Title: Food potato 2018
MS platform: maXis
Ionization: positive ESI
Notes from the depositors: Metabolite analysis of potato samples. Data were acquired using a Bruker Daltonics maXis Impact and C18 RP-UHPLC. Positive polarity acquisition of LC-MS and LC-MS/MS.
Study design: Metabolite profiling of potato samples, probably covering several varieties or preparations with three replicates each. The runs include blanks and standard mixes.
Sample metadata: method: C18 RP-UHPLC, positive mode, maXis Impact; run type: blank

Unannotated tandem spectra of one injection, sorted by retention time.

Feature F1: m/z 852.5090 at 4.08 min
[852.511, 100]
[851.499, 2]

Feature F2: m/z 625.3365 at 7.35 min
[625.335, 2]
[623.032, 28]
[622.029, 100]
[558.016, 4]
[541.009, 2]
[540.005, 12]
[477.988, 5]
[475.993, 4]
[455.986, 3]
[415.974, 2]
[413.978, 2]
[393.971, 3]
[351.958, 1]
[331.953, 1]

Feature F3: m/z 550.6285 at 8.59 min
[550.628, 100]
[298.343, 5]
[270.809, 5]

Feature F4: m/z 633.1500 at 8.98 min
[633.151, 100]
[373.097, 3]
[358.065, 2]
[357.070, 7]
[356.069, 3]
[355.068, 4]
[301.056, 3]
[300.061, 2]
[299.063, 4]
[287.009, 2]
[286.010, 3]
[227.040, 2]
[224.065, 2]
[223.064, 5]

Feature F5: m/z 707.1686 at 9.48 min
[707.168, 100]
[375.082, 2]
[359.074, 2]
[357.069, 4]
[356.071, 3]

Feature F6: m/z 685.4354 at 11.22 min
[685.437, 100]
[226.953, 2]
[216.923, 3]

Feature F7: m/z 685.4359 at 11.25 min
[685.436, 100]
[226.951, 1]
[216.923, 1]
